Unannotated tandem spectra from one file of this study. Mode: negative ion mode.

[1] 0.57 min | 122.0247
122.0249 999
94.0301 352

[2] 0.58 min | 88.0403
88.0403 999
84.0089 103

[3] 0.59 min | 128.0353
128.0356 999
128.0508 254

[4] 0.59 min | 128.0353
128.0506 999
128.0353 887

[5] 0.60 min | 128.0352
128.0352 999
128.0505 784

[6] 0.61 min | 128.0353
128.0354 999

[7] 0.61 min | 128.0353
128.0354 999

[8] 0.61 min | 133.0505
132.8679 999
133.0508 478

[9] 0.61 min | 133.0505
133.0509 999
71.0137 982

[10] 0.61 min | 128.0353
128.0354 999
128.0507 156

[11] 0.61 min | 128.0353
128.0357 999
128.0509 366

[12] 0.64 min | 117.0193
73.0293 999

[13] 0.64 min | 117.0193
73.0294 999

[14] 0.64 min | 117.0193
73.0294 999

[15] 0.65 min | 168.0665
168.0666 999

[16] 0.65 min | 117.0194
73.0295 999
117.0195 229

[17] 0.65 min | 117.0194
73.0294 999
117.0195 235

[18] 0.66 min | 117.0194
117.0194 999
111.0200 44

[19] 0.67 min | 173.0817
173.0812 999
59.0135 359

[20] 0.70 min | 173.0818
173.0818 999
59.0135 446

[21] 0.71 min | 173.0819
173.0819 999
59.0135 495

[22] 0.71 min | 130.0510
88.0403 999

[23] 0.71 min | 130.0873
130.0875 999
88.0404 151

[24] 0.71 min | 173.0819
173.0818 999
59.0135 998

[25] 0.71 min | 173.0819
173.0818 999
59.0136 604

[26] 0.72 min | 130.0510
88.0404 999

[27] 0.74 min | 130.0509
88.0404 999

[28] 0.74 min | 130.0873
130.0875 999
88.0403 219

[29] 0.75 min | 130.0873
130.0874 999
88.0404 95

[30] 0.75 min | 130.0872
130.0873 999
88.0403 169

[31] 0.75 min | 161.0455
161.0460 999
72.9929 458

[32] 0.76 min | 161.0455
161.0458 999
72.9930 504

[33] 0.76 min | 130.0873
130.0872 999
88.0405 137

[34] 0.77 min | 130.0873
130.0874 999
88.0404 171

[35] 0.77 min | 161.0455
72.9929 999
161.0464 744

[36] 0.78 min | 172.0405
128.0508 999
172.0408 327

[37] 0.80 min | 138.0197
94.0299 999
138.0197 195

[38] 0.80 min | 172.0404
128.0507 999
172.0406 214

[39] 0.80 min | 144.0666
144.0666 999

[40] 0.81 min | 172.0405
128.0507 999
172.0405 230

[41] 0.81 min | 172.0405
128.0507 999
172.0407 306

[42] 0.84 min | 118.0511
118.0512 999

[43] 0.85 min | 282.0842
282.0842 999

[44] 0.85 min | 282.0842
150.0421 999
282.0844 792

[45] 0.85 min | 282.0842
150.0422 999
282.0845 689

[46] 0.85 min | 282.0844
150.0423 999
282.0847 753

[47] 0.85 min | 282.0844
150.0424 999
282.0848 669

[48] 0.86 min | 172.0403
128.0506 999
172.0404 304

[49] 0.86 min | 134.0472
134.0473 999
107.0364 201

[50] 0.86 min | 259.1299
259.1299 999
130.0873 366

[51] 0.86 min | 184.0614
184.0615 999

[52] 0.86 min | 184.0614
140.0717 999
184.0616 907

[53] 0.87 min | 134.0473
134.0474 999
107.0365 150

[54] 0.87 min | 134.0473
134.0474 999
107.0364 189

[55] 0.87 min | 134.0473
134.0474 999
107.0365 181

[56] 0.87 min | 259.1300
259.1303 999
130.0875 345

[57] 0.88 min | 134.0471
134.0472 999
107.0363 192

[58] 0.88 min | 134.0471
134.0474 999
107.0364 185

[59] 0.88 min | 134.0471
134.0473 999
107.0363 170

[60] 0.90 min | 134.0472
134.0472 999
107.0364 413

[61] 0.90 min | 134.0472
134.0474 999
107.0365 390

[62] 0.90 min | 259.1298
259.1302 999
130.0874 362
241.1194 259

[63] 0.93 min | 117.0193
73.0293 999

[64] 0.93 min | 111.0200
111.0200 999

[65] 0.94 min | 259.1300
259.1301 999
130.0875 550

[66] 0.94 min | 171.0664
171.0665 999
127.0766 439
125.0610 361

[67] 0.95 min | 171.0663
171.0663 999

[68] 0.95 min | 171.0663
171.0663 999
127.0766 399
125.0609 327

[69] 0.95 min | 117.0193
73.0293 999

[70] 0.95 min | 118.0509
118.0509 999

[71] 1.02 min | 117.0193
73.0294 999

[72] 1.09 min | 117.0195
73.0294 999

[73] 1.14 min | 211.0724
211.0725 999

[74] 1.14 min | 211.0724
211.0726 999
167.0827 991

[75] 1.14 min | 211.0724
211.0726 999
167.0827 946

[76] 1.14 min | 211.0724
211.0726 999
167.0827 932

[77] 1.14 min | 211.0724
211.0726 999
167.0826 847

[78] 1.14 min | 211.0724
211.0725 999
167.0827 956

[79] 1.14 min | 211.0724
211.0728 999
167.0828 921

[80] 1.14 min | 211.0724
211.0723 999
167.0824 968

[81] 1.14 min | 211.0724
211.0724 999
167.0826 933

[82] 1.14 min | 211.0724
211.0727 999
167.0827 981

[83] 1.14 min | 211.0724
211.0723 999
167.0824 929

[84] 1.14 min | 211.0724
211.0726 999
167.0827 949

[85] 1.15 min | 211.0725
211.0728 999
167.0829 879

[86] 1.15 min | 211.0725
211.0727 999
167.0828 906

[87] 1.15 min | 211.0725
211.0728 999
167.0828 937

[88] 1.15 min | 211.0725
211.0728 999
167.0829 934

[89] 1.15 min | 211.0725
211.0722 999
167.0823 874

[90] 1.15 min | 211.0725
211.0727 999
167.0828 924

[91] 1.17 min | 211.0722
211.0722 999
167.0823 906

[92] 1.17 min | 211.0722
211.0725 999
167.0826 887

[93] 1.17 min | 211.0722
211.0724 999
167.0826 929

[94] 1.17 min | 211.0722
211.0726 999
167.0827 931

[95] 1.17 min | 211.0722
211.0725 999
167.0826 932

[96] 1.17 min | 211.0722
211.0726 999
167.0827 917

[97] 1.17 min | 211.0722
211.0725 999
167.0827 936

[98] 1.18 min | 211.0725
211.0728 999
167.0828 942

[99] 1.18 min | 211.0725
211.0727 999
167.0827 903

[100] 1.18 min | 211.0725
211.0724 999
167.0826 883
